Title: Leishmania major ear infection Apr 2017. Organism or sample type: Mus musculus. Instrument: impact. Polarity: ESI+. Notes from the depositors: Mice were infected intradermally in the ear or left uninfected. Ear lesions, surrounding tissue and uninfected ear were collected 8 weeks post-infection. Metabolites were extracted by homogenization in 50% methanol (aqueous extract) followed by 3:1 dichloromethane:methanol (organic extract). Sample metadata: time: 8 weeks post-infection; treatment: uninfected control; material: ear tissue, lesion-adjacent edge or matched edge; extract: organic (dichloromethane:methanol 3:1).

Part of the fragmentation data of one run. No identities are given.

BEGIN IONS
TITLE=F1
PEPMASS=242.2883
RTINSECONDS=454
242.285 100
129.056 26
131.052 11
116.038 10
85.109 9
161.084 9
77.014 8
95.022 6
184.090 6
131.031 6
END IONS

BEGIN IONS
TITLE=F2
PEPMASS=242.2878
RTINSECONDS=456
242.289 100
129.053 14
131.035 8
112.051 8
113.019 8
226.116 7
111.049 6
107.965 6
146.081 4
END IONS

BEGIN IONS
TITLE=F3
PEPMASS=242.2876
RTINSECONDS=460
242.288 100
129.052 12
161.087 7
113.024 5
85.110 5
210.094 4
END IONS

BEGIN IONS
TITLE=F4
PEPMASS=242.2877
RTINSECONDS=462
242.285 100
129.055 23
133.027 12
131.032 9
95.888 9
186.076 8
145.041 6
81.080 6
225.123 6
85.111 5
END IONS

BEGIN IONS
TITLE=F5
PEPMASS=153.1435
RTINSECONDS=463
153.143 100
124.102 15
125.094 10
83.068 8
135.097 8
96.088 8
82.035 8
110.080 5
END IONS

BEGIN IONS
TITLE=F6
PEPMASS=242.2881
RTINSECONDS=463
242.288 100
85.109 22
163.128 14
113.024 11
97.059 10
133.031 10
184.097 10
129.054 8
145.044 7
162.099 7
END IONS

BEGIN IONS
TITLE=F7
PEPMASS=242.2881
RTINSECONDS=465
242.289 100
113.022 28
95.014 12
129.053 10
223.164 9
203.098 9
223.126 8
98.109 7
97.035 6
114.844 5
END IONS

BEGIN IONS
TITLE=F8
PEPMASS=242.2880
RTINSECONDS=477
242.287 100
129.054 22
85.110 14
113.021 13
112.042 11
223.163 9
184.088 8
101.120 7
111.041 5
225.141 4
END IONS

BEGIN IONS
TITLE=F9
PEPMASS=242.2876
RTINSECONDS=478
242.288 100
129.052 24
145.050 22
160.099 8
165.093 8
113.021 8
179.096 8
131.044 7
198.109 7
131.030 5
END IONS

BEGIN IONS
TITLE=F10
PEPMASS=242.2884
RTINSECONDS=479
242.288 100
113.026 13
85.109 10
129.054 9
111.050 7
129.036 5
81.078 5
105.050 5
175.079 4
END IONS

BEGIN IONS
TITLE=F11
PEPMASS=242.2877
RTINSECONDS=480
242.288 100
113.022 36
85.108 20
129.056 15
111.044 9
132.085 9
131.060 8
116.067 7
END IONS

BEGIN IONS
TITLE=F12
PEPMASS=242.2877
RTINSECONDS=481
242.287 100
85.108 33
145.050 26
163.115 24
147.046 18
127.045 18
129.041 16
146.086 14
80.059 11
160.088 11
END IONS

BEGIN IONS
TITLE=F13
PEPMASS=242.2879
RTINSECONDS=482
242.290 100
195.116 18
130.052 10
129.051 10
230.087 10
109.069 9
145.048 9
147.023 9
188.127 9
156.054 8
END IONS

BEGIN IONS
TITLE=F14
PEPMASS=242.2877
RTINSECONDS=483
242.290 100
129.053 21
113.025 19
145.052 11
212.137 8
147.041 8
95.009 8
131.033 6
END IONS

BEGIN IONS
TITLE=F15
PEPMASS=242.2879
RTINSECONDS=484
242.286 100
129.056 21
147.046 20
145.046 11
221.111 11
113.026 9
171.063 9
112.037 9
223.157 8
168.067 7
END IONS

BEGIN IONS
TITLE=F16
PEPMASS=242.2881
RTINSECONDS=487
242.287 100
129.054 33
113.023 20
111.046 18
145.050 17
130.043 15
96.017 11
148.093 10
131.032 9
127.039 6
END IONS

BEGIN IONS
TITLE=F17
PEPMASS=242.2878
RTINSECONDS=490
242.290 100
111.044 26
129.055 20
130.054 15
149.027 13
113.016 12
85.109 10
110.981 7
127.041 7
227.137 5
END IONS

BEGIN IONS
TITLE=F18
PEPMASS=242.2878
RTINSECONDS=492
242.289 100
129.055 14
105.044 6
131.070 6
153.054 5
111.044 5
114.022 5
131.035 5
98.112 5
85.109 4
END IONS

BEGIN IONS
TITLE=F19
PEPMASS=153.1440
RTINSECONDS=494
153.144 100
125.113 15
111.102 7
110.088 6
END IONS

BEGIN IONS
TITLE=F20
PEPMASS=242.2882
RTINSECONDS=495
242.289 100
145.052 11
85.113 9
114.028 8
130.060 7
119.084 6
202.101 5
160.088 5
228.116 4
END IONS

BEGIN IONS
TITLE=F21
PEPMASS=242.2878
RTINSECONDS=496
242.289 100
113.019 26
129.055 17
201.118 14
95.013 13
145.048 11
227.115 9
110.058 8
199.117 8
85.109 7
END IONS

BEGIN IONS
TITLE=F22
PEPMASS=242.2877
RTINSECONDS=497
242.292 100
129.052 25
111.044 14
113.021 11
95.013 10
167.063 9
227.146 9
187.116 7
125.873 7
216.124 6
END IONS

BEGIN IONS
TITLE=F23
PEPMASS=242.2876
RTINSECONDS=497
242.287 100
129.054 24
113.024 22
111.040 13
85.114 10
83.057 10
77.018 8
85.095 8
120.073 7
221.109 6
END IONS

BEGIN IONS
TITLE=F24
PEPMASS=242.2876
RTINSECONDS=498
242.286 100
129.053 29
131.020 12
198.101 10
176.064 9
214.027 9
89.066 8
203.108 8
216.117 8
185.111 6
END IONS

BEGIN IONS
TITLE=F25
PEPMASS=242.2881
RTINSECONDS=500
242.289 100
111.042 14
129.052 11
85.110 7
131.033 5
224.171 5
145.047 4
106.958 4
95.023 4
205.121 4
END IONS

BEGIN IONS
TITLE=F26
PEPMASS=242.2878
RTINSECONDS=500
242.289 100
129.056 14
145.047 10
134.004 9
197.100 9
146.091 7
113.027 7
95.014 6
131.031 6
167.066 6
END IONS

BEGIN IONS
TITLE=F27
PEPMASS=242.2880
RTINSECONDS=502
242.286 100
129.054 25
145.046 18
159.097 13
223.169 10
164.084 8
111.046 7
124.092 7
147.046 4
END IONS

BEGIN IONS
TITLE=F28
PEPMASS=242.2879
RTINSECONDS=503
242.288 100
129.052 39
147.053 14
239.130 10
101.009 9
171.109 8
124.092 7
183.075 7
113.022 7
113.063 7
END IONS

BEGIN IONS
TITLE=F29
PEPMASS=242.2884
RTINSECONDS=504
242.288 100
129.058 24
113.026 16
95.014 12
196.131 11
128.154 9
186.991 8
184.093 7
200.107 7
186.116 7
END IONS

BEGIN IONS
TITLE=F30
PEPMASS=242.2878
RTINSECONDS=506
242.291 100
113.020 8
156.089 8
172.138 8
131.033 6
129.057 6
223.172 5
116.016 4
185.093 4
186.096 3
END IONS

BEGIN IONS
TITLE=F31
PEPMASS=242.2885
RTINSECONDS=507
242.288 100
129.055 22
223.079 14
85.108 12
127.042 11
168.061 10
120.096 9
95.093 9
111.048 9
92.954 8
END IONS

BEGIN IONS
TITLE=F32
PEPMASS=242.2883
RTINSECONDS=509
242.289 100
129.054 25
85.107 14
113.023 11
131.044 10
163.150 9
171.083 6
161.119 6
223.165 6
137.062 6
END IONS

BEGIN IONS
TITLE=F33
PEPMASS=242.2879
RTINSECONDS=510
242.289 100
129.055 11
137.028 7
113.018 5
224.169 5
119.096 5
129.038 5
161.098 4
174.109 4
END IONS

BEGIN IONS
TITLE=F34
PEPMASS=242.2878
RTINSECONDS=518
242.288 100
157.041 12
129.055 11
95.014 11
223.173 10
111.042 9
133.028 9
100.032 8
91.074 8
145.042 7
END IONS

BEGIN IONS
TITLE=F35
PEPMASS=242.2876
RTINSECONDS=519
242.288 100
129.055 20
85.108 15
105.078 12
113.014 10
223.165 9
115.019 9
139.955 8
207.132 8
114.956 6
END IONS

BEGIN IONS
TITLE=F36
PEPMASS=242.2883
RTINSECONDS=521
242.286 100
129.052 25
113.027 20
133.080 8
145.042 6
226.097 4
227.143 4
77.012 3
END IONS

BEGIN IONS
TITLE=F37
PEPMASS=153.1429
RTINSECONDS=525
153.143 100
111.098 16
110.075 9
124.092 9
END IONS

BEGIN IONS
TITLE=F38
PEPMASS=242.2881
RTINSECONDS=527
242.287 100
172.100 7
95.094 6
113.025 6
162.114 6
177.104 5
133.017 5
172.167 4
145.050 4
129.048 4
END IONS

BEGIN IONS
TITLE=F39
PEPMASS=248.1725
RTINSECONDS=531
124.091 100
83.066 23
165.123 6
106.072 6
206.143 6
166.100 5
148.091 5
88.102 4
149.088 4
189.120 4
END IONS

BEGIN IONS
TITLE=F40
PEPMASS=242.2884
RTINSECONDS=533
242.287 100
85.109 20
95.023 13
113.016 13
208.014 10
129.033 10
129.057 9
131.051 6
223.174 5
END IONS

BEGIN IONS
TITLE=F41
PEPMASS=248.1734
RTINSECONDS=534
124.094 100
148.092 26
107.069 12
165.120 9
83.068 8
125.097 5
124.036 4
206.140 4
150.104 3
149.084 3
END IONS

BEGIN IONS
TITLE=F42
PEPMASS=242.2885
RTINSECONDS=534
242.286 100
184.088 11
129.033 9
100.121 8
111.040 8
204.107 8
129.050 7
223.169 5
END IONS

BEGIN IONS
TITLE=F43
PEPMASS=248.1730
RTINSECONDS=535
124.094 100
148.093 31
165.117 17
124.073 10
148.064 7
107.060 6
189.113 6
125.094 5
END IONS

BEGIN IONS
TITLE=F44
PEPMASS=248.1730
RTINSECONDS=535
124.093 100
83.068 20
148.091 18
165.122 12
107.068 9
149.097 8
125.096 7
125.073 4
206.147 4
248.176 4
END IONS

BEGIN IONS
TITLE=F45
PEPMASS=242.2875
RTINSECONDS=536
242.287 100
129.056 25
147.044 16
81.079 13
225.099 13
107.965 13
102.097 12
113.023 12
207.131 11
85.109 11
END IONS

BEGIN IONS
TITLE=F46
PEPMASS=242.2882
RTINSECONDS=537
242.286 100
227.139 12
166.157 9
113.023 8
85.101 8
129.050 7
131.033 7
223.163 7
93.050 7
160.093 7
END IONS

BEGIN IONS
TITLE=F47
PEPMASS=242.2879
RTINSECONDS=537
242.288 100
113.025 16
202.101 11
135.073 8
77.014 7
105.077 7
129.049 6
196.072 6
145.048 6
END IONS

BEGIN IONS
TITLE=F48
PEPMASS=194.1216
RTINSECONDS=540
135.049 100
194.123 16
107.056 15
137.804 8
137.499 5
END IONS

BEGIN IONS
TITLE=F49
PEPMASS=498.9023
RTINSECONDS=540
90.984 100
226.953 29
158.967 20
184.889 19
109.078 14
82.081 14
102.130 14
339.285 13
96.095 11
190.108 11
END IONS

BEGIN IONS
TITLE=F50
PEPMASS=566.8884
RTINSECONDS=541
90.984 100
158.969 48
226.950 34
282.284 29
109.112 15
156.964 12
327.332 11
430.905 11
284.290 11
299.304 10
END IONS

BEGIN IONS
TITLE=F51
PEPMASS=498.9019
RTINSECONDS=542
90.984 100
158.969 79
226.955 21
125.007 19
496.364 12
103.143 11
93.078 10
126.952 10
83.060 9
83.096 9
END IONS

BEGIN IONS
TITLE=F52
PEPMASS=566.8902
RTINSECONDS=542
90.984 100
226.955 66
282.280 16
158.969 15
311.316 12
165.114 12
310.308 10
281.307 9
106.067 7
90.952 6
END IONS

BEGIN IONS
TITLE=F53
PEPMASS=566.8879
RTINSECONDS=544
90.984 100
226.957 36
158.970 12
310.314 9
282.277 8
93.078 7
129.061 6
362.936 6
185.994 5
92.987 5
END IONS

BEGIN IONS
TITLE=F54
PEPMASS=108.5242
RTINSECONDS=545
97.018 100
106.022 96
88.013 33
93.013 21
102.966 19
105.006 17
88.029 13
105.999 13
102.952 8
79.001 5
END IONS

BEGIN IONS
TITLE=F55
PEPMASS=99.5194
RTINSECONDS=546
97.017 100
88.013 41
98.013 27
92.955 9
80.001 9
94.950 8
93.964 8
79.007 8
95.960 7
74.946 6
END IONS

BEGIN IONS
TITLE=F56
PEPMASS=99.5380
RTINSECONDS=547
97.017 100
98.014 66
88.010 36
89.013 22
90.954 17
74.947 15
92.957 13
76.005 11
96.021 10
88.031 4
END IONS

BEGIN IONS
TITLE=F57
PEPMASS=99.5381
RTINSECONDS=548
97.017 100
96.014 25
98.016 24
79.026 16
88.014 14
93.007 10
77.026 9
88.032 7
79.007 6
92.960 6
END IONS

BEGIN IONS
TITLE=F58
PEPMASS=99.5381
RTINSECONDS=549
97.016 100
98.015 49
88.013 42
88.031 31
87.010 27
90.956 25
96.014 22
74.946 16
78.007 11
89.012 10
END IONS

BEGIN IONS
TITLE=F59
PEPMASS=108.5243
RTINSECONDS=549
96.017 100
87.012 68
95.020 32
86.015 21
97.018 20
75.005 15
105.020 11
90.953 9
93.015 8
86.891 7
END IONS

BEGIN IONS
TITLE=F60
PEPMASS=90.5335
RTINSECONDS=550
87.012 100
88.030 68
88.012 55
79.030 23
86.031 15
83.947 10
84.950 5
END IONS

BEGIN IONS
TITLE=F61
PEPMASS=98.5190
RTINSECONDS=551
96.016 100
87.011 84
90.956 28
97.017 23
88.015 22
85.010 10
92.954 10
78.008 9
95.016 6
89.009 4
END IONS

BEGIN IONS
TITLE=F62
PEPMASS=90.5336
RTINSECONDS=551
87.012 100
79.006 39
88.031 37
88.011 25
86.027 20
79.026 13
88.100 12
83.946 9
END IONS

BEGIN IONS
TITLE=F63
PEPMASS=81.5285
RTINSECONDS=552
76.523 100
79.026 5
77.540 3
79.608 2
79.261 2
END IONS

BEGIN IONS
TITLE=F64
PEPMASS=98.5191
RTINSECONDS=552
96.017 100
87.012 60
97.017 25
90.954 15
88.013 12
88.033 9
85.011 4
95.017 4
86.013 4
88.960 3
END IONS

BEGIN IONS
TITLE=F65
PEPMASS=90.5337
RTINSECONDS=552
87.011 100
86.025 19
88.029 11
79.113 9
85.014 9
END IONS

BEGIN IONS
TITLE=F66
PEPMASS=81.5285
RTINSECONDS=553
76.523 100
79.026 11
END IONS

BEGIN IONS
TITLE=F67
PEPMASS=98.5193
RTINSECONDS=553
87.012 100
96.016 75
97.017 31
90.956 17
88.011 8
84.010 8
78.007 7
79.007 7
92.957 5
89.996 4
END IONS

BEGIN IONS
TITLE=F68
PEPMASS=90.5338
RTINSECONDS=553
87.012 100
88.031 63
79.027 25
88.011 19
77.965 11
84.011 10
85.010 10
83.119 6
END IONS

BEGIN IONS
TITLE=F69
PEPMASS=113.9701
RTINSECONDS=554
90.955 100
108.963 23
100.952 16
74.946 7
92.956 6
91.954 4
99.013 4
113.966 3
95.028 3
100.931 2
END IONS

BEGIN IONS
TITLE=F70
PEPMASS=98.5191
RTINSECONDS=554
87.012 100
96.015 66
90.955 21
97.017 15
84.011 8
78.008 8
86.014 5
93.030 3
89.001 3
76.001 3
END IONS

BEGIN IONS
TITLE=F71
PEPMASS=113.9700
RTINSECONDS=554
90.954 100
108.965 27
100.950 11
74.944 4
92.954 4
100.015 4
108.000 3
109.967 3
84.966 3
108.016 3
END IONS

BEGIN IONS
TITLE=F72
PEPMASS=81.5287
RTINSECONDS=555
76.523 100
77.024 4
76.175 3
76.635 3
76.595 2
END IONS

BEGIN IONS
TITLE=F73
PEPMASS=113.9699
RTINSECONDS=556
90.955 100
108.966 21
100.950 16
99.013 10
74.943 9
108.019 6
113.971 5
110.986 4
99.031 3
100.011 3
END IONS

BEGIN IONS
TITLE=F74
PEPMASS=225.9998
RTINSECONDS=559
174.989 100
184.974 59
116.978 56
156.979 32
84.967 28
117.985 24
118.951 24
136.956 16
119.984 15
153.962 14
END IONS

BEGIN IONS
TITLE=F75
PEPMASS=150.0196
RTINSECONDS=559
99.010 100
150.018 43
122.022 24
121.975 22
131.984 17
132.005 17
128.024 17
90.944 15
119.000 15
118.046 14
END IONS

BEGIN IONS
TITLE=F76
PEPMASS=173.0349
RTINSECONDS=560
122.024 100
84.967 63
99.010 56
150.021 53
97.015 41
127.004 32
132.012 29
107.956 19
79.004 16
104.015 13
END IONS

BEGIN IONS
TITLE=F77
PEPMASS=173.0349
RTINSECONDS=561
122.025 100
99.009 58
132.009 51
150.020 50
84.966 36
104.016 30
127.003 25
117.018 24
88.023 20
97.013 18
END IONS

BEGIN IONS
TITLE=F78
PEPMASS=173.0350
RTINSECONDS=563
122.025 100
150.020 48
132.010 41
99.011 38
97.015 36
84.968 35
104.015 24
127.004 22
145.014 19
90.911 18
END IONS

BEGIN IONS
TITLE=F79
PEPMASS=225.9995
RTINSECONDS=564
174.990 100
184.972 53
136.957 33
116.976 30
128.955 29
118.949 27
90.951 20
135.950 17
131.980 16
117.985 15
END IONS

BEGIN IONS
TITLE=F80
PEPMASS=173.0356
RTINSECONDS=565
122.025 100
127.004 98
99.010 91
150.020 83
104.014 62
125.964 41
89.946 38
148.983 34
90.961 25
130.972 24
END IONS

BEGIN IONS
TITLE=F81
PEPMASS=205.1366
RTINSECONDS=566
84.968 100
174.989 32
102.976 14
179.952 12
118.942 11
158.995 11
105.055 10
125.003 9
134.947 9
120.957 9
END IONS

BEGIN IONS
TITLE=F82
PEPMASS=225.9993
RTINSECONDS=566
174.989 100
184.972 45
116.979 31
136.961 28
118.949 25
128.959 20
74.962 19
90.956 17
113.972 16
117.986 14
END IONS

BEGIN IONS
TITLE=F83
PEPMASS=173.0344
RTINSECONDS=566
122.025 100
99.012 93
150.018 57
104.016 55
84.966 50
97.015 45
108.992 36
81.001 35
127.003 34
89.948 24
END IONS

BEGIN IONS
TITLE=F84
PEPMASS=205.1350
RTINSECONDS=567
84.968 100
156.983 23
174.983 20
102.976 13
184.986 10
146.078 9
117.950 9
158.995 9
120.982 8
182.946 8
END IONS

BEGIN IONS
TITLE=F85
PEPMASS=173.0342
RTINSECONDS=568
99.010 100
122.025 79
84.968 71
127.005 31
97.017 29
148.983 28
132.009 27
89.947 26
117.950 25
79.005 21
END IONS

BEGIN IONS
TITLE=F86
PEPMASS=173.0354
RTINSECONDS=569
122.026 100
99.012 76
84.967 65
132.007 54
81.000 53
79.006 44
88.021 35
127.005 33
89.944 33
97.015 32
END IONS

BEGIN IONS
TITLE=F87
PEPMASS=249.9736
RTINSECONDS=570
203.942 100
174.992 61
205.936 42
185.933 40
84.968 34
204.946 25
191.953 23
208.945 17
226.956 17
189.963 16
END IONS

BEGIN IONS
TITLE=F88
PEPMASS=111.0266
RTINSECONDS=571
87.012 100
96.017 93
97.017 32
106.021 17
90.955 16
108.964 16
99.956 14
105.020 11
88.013 9
78.007 8
END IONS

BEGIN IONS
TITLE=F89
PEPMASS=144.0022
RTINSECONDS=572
84.968 100
104.016 40
122.026 38
99.013 36
81.000 34
121.970 32
97.014 30
116.976 26
109.005 12
125.972 12
END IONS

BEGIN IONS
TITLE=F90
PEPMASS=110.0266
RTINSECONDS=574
87.012 100
96.016 94
99.954 10
90.955 8
105.021 7
86.013 7
106.024 6
78.007 5
97.016 4
END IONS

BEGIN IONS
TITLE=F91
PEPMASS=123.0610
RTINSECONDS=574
80.058 100
123.059 64
117.965 41
99.956 29
97.035 24
90.955 19
105.052 16
108.963 14
88.027 12
100.949 12
END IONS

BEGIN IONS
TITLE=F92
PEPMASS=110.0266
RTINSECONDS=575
87.012 100
96.017 80
105.022 9
99.955 9
97.017 7
78.006 7
106.022 5
95.018 5
90.954 4
88.013 3
END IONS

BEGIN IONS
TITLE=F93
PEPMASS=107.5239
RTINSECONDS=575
87.012 100
96.016 77
95.018 56
86.011 25
94.093 17
93.025 14
99.957 13
79.001 12
94.018 10
84.009 9
END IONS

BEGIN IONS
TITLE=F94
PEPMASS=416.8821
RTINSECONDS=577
335.859 100
365.871 60
347.859 54
321.874 42
319.865 38
353.872 38
320.874 36
337.873 35
285.857 34
303.871 32
END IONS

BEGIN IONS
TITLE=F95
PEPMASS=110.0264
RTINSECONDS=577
96.017 100
87.012 98
78.006 10
105.020 10
90.954 8
99.954 7
97.016 6
86.016 4
88.013 4
106.021 3
END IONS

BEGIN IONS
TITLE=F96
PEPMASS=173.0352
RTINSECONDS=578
122.025 100
99.010 50
150.017 31
133.990 22
84.968 21
132.007 21
127.005 20
79.006 19
112.964 19
130.010 18
END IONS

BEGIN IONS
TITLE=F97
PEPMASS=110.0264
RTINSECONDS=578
87.011 100
96.016 82
105.021 12
78.006 9
90.956 8
99.954 8
97.018 8
106.022 5
95.019 4
86.014 4
END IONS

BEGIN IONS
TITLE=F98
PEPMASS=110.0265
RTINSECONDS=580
87.012 100
96.016 84
105.021 9
99.954 7
78.007 7
97.017 7
90.954 6
88.013 5
106.021 4
95.018 3
END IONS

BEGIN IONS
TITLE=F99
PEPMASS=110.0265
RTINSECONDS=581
87.012 100
96.016 91
105.021 9
99.954 8
78.006 7
90.955 6
95.019 5
106.021 4
97.016 3
86.013 3
END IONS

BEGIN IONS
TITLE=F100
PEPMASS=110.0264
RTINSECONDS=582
87.012 100
96.016 90
105.021 14
99.955 9
90.955 8
78.007 8
97.017 6
106.022 6
95.018 4
84.011 3
END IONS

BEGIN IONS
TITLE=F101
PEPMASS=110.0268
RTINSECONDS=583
87.012 100
96.017 83
105.022 9
99.955 7
90.955 6
86.013 5
97.016 5
95.019 5
106.023 5
78.007 4
END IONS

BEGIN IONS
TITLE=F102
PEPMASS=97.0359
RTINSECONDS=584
87.012 100
90.957 59
86.015 40
95.019 15
74.960 14
88.956 9
END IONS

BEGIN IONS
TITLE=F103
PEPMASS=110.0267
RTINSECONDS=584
87.012 100
96.017 99
105.021 17
99.955 11
78.006 8
90.955 4
97.014 4
95.019 3
84.010 3
88.015 3
END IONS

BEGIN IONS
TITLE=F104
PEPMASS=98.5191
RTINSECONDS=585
96.016 100
87.011 82
90.955 38
97.016 9
78.006 5
86.013 5
77.026 5
81.078 4
82.073 3
84.009 3
END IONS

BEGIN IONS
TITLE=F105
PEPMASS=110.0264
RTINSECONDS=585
96.016 100
87.012 90
105.021 12
99.954 7
90.953 7
97.016 7
78.008 6
106.021 4
88.012 4
98.015 3
END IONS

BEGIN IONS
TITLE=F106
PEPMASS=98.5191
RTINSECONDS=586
96.017 100
87.012 84
90.954 27
87.078 6
78.006 6
97.014 4
75.009 3
88.011 3
95.016 3
88.922 3
END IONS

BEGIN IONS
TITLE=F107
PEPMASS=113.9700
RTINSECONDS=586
90.955 100
108.964 27
100.951 16
113.969 10
90.008 3
83.983 3
85.009 3
92.954 3
96.054 3
108.017 2
END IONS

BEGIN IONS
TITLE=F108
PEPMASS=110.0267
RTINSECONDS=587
87.012 100
96.017 75
105.020 9
78.007 6
97.018 5
99.954 4
106.022 4
90.955 3
86.014 3
END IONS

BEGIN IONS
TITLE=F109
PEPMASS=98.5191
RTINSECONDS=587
96.016 100
87.012 73
90.954 32
95.022 9
78.007 6
88.012 5
88.959 5
90.936 4
74.960 4
97.017 4
END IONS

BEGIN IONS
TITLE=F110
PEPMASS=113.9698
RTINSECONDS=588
90.955 100
108.964 30
100.949 19
91.012 3
113.966 3
110.979 3
97.938 3
108.015 3
105.938 3
85.007 2
END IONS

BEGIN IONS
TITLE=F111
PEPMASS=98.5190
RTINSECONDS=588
87.012 100
96.016 96
90.955 23
97.016 11
88.034 7
78.004 6
86.009 5
84.013 5
94.999 4
88.959 3
END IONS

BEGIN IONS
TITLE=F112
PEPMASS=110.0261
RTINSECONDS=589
87.012 100
96.016 89
99.955 9
78.007 7
88.014 7
105.021 6
95.019 5
90.954 4
88.031 4
97.017 4
END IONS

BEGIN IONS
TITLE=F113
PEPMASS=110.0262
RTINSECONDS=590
87.012 100
96.016 75
99.955 10
97.018 9
105.021 9
78.007 7
90.955 6
88.012 5
95.017 4
100.951 3
END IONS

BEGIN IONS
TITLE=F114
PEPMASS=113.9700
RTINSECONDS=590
90.955 100
108.964 41
100.950 28
113.968 6
101.003 3
74.941 3
84.966 3
99.133 2
END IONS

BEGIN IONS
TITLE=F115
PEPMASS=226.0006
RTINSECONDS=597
174.990 100
184.974 52
97.975 33
166.963 20
90.956 20
116.980 19
203.942 19
118.949 18
185.931 16
136.960 15
END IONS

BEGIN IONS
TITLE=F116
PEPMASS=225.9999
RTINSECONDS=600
174.990 100
113.971 32
158.998 29
97.976 29
116.978 27
118.950 27
131.979 25
153.963 21
184.976 18
119.981 16
END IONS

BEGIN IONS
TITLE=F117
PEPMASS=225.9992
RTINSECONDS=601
174.988 100
184.976 80
118.948 43
156.980 39
116.977 34
90.954 33
117.988 20
113.969 20
154.968 20
84.965 20
END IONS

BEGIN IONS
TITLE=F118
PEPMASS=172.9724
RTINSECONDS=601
84.967 100
122.023 21
150.019 20
133.984 19
89.947 17
99.010 16
156.962 15
142.993 13
132.009 11
91.059 10
END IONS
